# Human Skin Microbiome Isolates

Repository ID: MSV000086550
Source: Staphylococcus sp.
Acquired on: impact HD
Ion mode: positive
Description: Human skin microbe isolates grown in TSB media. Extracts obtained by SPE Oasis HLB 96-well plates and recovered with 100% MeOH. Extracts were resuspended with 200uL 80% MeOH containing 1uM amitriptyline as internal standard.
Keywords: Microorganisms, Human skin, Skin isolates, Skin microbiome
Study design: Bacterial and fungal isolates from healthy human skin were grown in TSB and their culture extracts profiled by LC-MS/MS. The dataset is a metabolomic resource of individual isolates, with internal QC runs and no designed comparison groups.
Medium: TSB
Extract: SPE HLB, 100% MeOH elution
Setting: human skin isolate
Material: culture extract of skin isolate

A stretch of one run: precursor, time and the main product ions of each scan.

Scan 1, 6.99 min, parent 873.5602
127.0096: 8
145.0230: 8
271.2130: 10
272.2180: 7
283.0034: 57
285.2301: 7
286.2318: 7
299.2418: 13
347.0810: 7
443.3051: 7
510.4619: 6
589.5156: 13
617.3147: 32
618.3129: 19
631.3232: 41
632.3198: 8
645.3491: 50
646.3544: 15
659.3616: 24
660.3640: 8
871.5362: 13
873.5602: 999

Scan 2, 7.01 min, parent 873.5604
127.0101: 16
283.0056: 157
285.2236: 15
551.4948: 17
552.5077: 15
589.5258: 12
590.5418: 13
617.3130: 33
631.3341: 26
632.3250: 18
645.3419: 49
646.3402: 15
659.3604: 25
871.5398: 31
873.5577: 999

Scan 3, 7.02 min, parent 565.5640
281.2810: 198
282.2647: 999
283.2693: 195
299.2924: 211
300.2946: 67
309.3148: 255
310.2982: 994
311.3026: 252
327.3248: 216
328.3318: 76
565.5598: 40

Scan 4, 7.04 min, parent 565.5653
281.2811: 126
282.2655: 926
283.2701: 188
299.2934: 189
300.2986: 62
309.3145: 153
310.2985: 999
311.3009: 177
327.3252: 125
328.3296: 43
565.5659: 66

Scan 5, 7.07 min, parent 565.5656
281.2809: 131
282.2659: 886
283.2694: 223
299.2932: 194
300.2981: 60
309.3152: 140
310.2988: 999
311.3018: 282
327.3265: 167
565.5621: 54

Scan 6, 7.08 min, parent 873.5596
171.0422: 19
283.0055: 181
511.4700: 23
551.5020: 24
589.5162: 22
590.5257: 31
617.3049: 38
631.3371: 38
645.3480: 46
659.3554: 20
663.4596: 21
871.5404: 29
873.5586: 999

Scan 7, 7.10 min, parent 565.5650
281.2818: 133
282.2652: 922
283.2704: 206
299.2938: 187
309.3138: 163
310.2989: 999
311.3012: 237
327.3248: 160
328.3282: 46
565.5685: 43

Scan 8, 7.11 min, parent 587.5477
255.2170: 16
289.9924: 15
393.9650: 18
455.9840: 15
475.9844: 23
558.0159: 195
559.0235: 20
585.0635: 18
585.4266: 26
585.5276: 15
586.0441: 37
587.5473: 999

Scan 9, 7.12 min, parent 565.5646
281.2814: 173
282.2657: 969
283.2679: 230
299.2932: 172
309.3130: 150
310.2990: 999
311.3025: 220
312.3066: 42
327.3255: 150
328.3282: 44

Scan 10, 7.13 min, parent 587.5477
255.2177: 24
393.9596: 23
475.9936: 16
558.0117: 133
585.4313: 23
586.0388: 34
587.5474: 999

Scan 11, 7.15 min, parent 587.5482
311.2912: 15
455.9842: 17
475.1797: 16
475.9962: 13
531.2433: 18
558.0133: 83
585.4455: 24
587.5480: 999

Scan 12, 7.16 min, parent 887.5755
285.2334: 17
299.2491: 23
313.2611: 18
523.4707: 13
524.4711: 20
631.3322: 51
632.3259: 14
645.3514: 50
646.3533: 29
659.3585: 22
660.3735: 14
887.5761: 999

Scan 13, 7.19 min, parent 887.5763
107.9363: 7
145.0246: 9
285.2291: 13
313.2638: 7
323.0894: 10
365.1051: 8
406.1332: 7
524.4710: 11
631.3292: 67
632.3352: 22
645.3477: 20
659.3644: 33
660.3771: 7
887.5751: 999

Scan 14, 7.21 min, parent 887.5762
96.9975: 14
285.2314: 14
323.0871: 17
523.4815: 14
631.3282: 71
632.3281: 17
645.3431: 42
659.3635: 44
887.5773: 999

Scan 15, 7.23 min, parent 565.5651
281.2809: 137
282.2657: 999
283.2686: 184
299.2924: 155
309.3145: 140
310.2990: 938
311.3015: 237
327.3264: 165

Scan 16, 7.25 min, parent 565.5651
281.2811: 141
282.2660: 999
283.2692: 227
299.2932: 163
300.2959: 48
309.3143: 130
310.2986: 961
311.3019: 207
327.3252: 184
328.3278: 45

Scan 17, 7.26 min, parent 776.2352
149.0199: 99
167.0325: 133
223.0458: 356
224.0455: 104
225.0270: 121
281.0377: 130
284.9966: 253
297.0678: 78
299.0491: 538
300.0486: 154
301.0463: 85
341.0070: 95
355.0609: 999
356.0606: 400
357.0587: 247
359.0186: 478
360.0200: 154
361.0170: 99
371.0924: 261
372.0924: 107
415.0296: 74
429.0832: 142

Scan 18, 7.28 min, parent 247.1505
98.0284: 48
107.0307: 53
120.0522: 97
124.0586: 999
125.0630: 63
148.0614: 191
154.0493: 134
165.0903: 78

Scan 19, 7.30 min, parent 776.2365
167.0332: 81
223.0460: 263
225.0252: 118
281.0374: 108
284.9966: 298
285.9941: 69
297.0686: 68
299.0487: 550
300.0488: 109
301.0478: 98
341.0094: 97
355.0602: 999
356.0609: 303
357.0575: 220
359.0193: 434
360.0194: 134
361.0178: 95
371.0936: 214
372.0953: 88
373.0786: 73
429.0811: 175
430.0819: 94

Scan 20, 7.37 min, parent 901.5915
195.0803: 7
285.2238: 6
299.2444: 17
300.2480: 11
313.2597: 11
314.2657: 15
347.0855: 7
538.4880: 9
617.3117: 17
618.3180: 7
645.3446: 73
646.3563: 14
659.3635: 30
660.3713: 12
901.5908: 999

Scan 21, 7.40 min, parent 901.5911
239.0793: 7
299.2457: 13
300.2488: 7
365.0972: 10
538.4894: 16
617.3231: 15
618.3182: 8
645.3491: 81
646.3517: 29
647.3504: 7
659.3585: 35
660.3635: 10
673.3807: 9
901.5897: 999

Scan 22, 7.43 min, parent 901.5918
645.3449: 58
646.3382: 30
659.3569: 25
901.5932: 999

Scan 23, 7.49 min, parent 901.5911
617.3085: 27
645.3505: 67
659.3726: 36
901.5907: 999

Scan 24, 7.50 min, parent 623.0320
125.9640: 40
269.9222: 55
289.9301: 79
290.9147: 44
291.9259: 41
331.9437: 134
351.9495: 100
353.9441: 44
373.9552: 46
393.9632: 225
413.9709: 156
415.9658: 136
455.9818: 202
457.9788: 72
475.9900: 226
477.9849: 390
540.0038: 999
541.0062: 90
558.0160: 313
623.0316: 761

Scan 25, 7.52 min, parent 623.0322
125.9637: 45
269.9225: 51
287.9347: 46
289.9309: 77
311.9363: 46
331.9434: 124
333.9406: 45
351.9505: 85
353.9468: 51
373.9563: 51
393.9630: 244
395.9592: 45
413.9703: 145
415.9661: 138
455.9821: 206
457.9781: 71
475.9897: 227
477.9850: 366
540.0039: 999
541.0060: 82
558.0151: 331
623.0319: 757

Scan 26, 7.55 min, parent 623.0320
287.9334: 46
289.9303: 74
290.9142: 49
329.9484: 44
331.9439: 141
333.9399: 41
351.9493: 95
353.9464: 45
373.9544: 51
393.9630: 262
395.9578: 51
413.9693: 142
415.9656: 133
455.9823: 197
457.9803: 66
475.9897: 235
477.9853: 373
540.0035: 999
541.0037: 83
558.0148: 318
623.0319: 757

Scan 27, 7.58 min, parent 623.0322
287.9346: 41
289.9300: 90
290.9141: 48
291.9265: 48
311.9367: 44
329.9483: 43
331.9431: 133
333.9376: 48
351.9513: 103
353.9460: 48
373.9576: 41
393.9633: 233
413.9705: 146
415.9650: 139
455.9819: 193
457.9787: 64
475.9890: 243
477.9846: 383
540.0041: 999
541.0058: 98
558.0156: 323
623.0318: 785

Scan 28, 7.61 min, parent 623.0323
269.9233: 47
287.9341: 46
289.9315: 73
290.9142: 58
291.9267: 45
329.9472: 53
331.9436: 132
333.9400: 41
351.9509: 89
353.9467: 50
393.9630: 231
395.9584: 49
413.9699: 157
415.9662: 128
455.9826: 195
457.9774: 74
475.9891: 231
477.9857: 358
540.0040: 999
541.0056: 98
558.0145: 304
623.0320: 697

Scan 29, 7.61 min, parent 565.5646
281.2812: 133
282.2651: 999
283.2697: 203
285.2289: 89
299.2401: 70
299.2901: 181
309.3139: 167
310.2990: 939
311.3022: 240
327.2787: 66
327.3247: 231
328.3288: 52
341.2957: 78
551.4997: 58
565.5658: 41

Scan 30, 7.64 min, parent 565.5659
111.0869: 61
137.1066: 43
281.2824: 143
282.2655: 999
283.2691: 199
284.2796: 61
285.2304: 46
299.2433: 82
299.2912: 215
300.2972: 52
309.3169: 209
310.2995: 883
311.3011: 276
327.2753: 50
327.3246: 198
551.5027: 45
